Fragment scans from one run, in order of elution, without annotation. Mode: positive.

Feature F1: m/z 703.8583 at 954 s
563.5184	100
435.0726	71
250.0527	68
509.1469	64
492.3343	64
604.1489	64
569.0608	63
569.2272	59
477.1786	55
621.3782	42
419.1824	36
405.0856	32
418.9550	32
493.0230	31
459.2097	28
331.0526	27
570.4631	26
363.0385	25
622.0419	25
426.5220	24
685.2476	23
645.5860	20
350.8340	20
333.0220	20
536.3961	18
511.1783	18
687.5220	18
551.2076	18

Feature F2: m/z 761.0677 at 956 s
681.3339	100
480.2249	26
482.1895	22
682.4251	19
682.1247	18
672.4544	13
413.0700	8
561.0778	7
500.1818	6
643.3400	6
673.3801	6
236.0533	5
563.1155	4
691.4308	4
680.6721	3
671.6913	3
683.3233	3
741.6784	3
621.5267	3
743.4617	2
498.1869	2
663.1979	2
546.2574	2
561.3318	2
634.3341	2
742.4764	2
502.9733	2
680.2175	2

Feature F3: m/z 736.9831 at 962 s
456.1949	100
480.1880	52
474.2261	52
457.1774	32
538.3950	25
556.4153	18
481.1754	18
498.1959	17
475.2159	15
539.3512	12
235.9858	12
557.4000	7
276.1449	6
458.2377	5
558.4435	5
540.3615	5
259.1491	4
575.3193	4
574.3778	4
476.2052	4
654.3284	3
236.9896	3
510.3840	3
574.6735	2
559.5051	2
336.0880	2
499.1553	2

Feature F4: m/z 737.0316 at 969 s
456.1992	100
480.1498	48
457.2081	34
474.1453	32
538.4027	30
539.3885	26
236.0208	26
556.4052	23
574.3965	18
498.2559	12
654.3215	10
557.4201	10
558.5004	9
280.1407	9
481.1998	8
575.3299	7
475.2155	6
574.1089	6
559.3347	5
655.3638	5
276.1681	5
474.2792	5
259.0540	4
394.1067	4
237.0703	4
575.5186	3
322.1525	3
735.4594	3

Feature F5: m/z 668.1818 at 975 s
587.3198	100
586.3450	33
588.3778	23
447.1722	3
508.3051	2
191.1155	2

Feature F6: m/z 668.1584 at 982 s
587.3494	100
586.2960	39
623.1754	30
480.3351	24
650.3348	19
599.2405	17
588.3047	14
446.1159	13
564.4905	12
341.1862	11
354.9279	11
666.4599	11
625.4280	10
366.8652	10
210.1782	10
474.2600	7
580.0266	7
226.9905	7
257.0530	6
621.2104	5
649.3653	5
426.9583	4
584.3021	4
537.1460	4
420.0217	3
393.8950	3
367.9236	2

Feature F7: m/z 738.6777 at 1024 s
558.4052	100
576.4160	45
560.4037	42
276.1511	39
559.4072	33
300.1573	18
259.0579	15
655.3335	10
277.2500	9
396.1687	9
577.3661	8
719.4307	7
577.5200	5
691.4353	5
547.3280	5
456.1320	4
540.3878	4
475.2097	4
484.2409	4
403.1467	4
698.5219	4
656.3373	4
452.1157	4
247.0406	4
283.0867	4
503.3342	4
396.7133	3
691.7554	3

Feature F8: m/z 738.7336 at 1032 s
558.4049	100
559.4534	41
276.1171	39
576.3878	39
560.4551	32
259.1312	20
577.3994	9
277.1465	8
260.1542	7
294.1320	7
655.3099	7
396.0873	7
396.2598	6
483.2841	6
720.4988	5
674.1055	4
562.5455	4
395.2733	4
546.4930	4
561.3317	4
475.2908	4
708.8965	4
327.9597	3
295.2429	3
340.0219	3
482.2410	3
557.2854	3
300.1532	3

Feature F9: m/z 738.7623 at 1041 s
558.3680	100
276.1396	46
559.3369	37
259.0859	33
576.4420	27
560.4269	25
577.3749	23
561.4685	20
558.4472	18
277.1355	14
560.6601	9
559.4729	8
719.3427	8
396.0129	8
474.2823	7
338.1809	7
366.0275	7
378.2094	6
428.0843	5
301.0168	5
539.3040	4
277.3105	4
295.0544	4
367.9006	4
576.0250	4
562.3966	4
456.1185	3
300.0840	3

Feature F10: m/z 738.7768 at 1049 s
558.3757	100
276.1329	43
559.3317	27
259.0810	19
576.4055	19
277.1183	18
560.4215	16
655.1892	12
666.3658	8
266.2405	7
551.1780	6
539.3904	6
559.4736	6
456.2191	5
578.3966	5
450.2406	4
483.2096	4
721.3347	4
577.4986	3
299.8657	3
294.0521	3
560.6764	3
548.3339	2
480.1771	2
337.9576	2

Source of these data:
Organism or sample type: Fungi
Instrument: amaZon X
Preparation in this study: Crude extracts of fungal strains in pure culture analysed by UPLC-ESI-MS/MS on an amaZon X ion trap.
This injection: setting: root endosphere isolate; material: crude extract of pure fungal culture; method: UPLC-ESI-MS/MS, amaZon X
Data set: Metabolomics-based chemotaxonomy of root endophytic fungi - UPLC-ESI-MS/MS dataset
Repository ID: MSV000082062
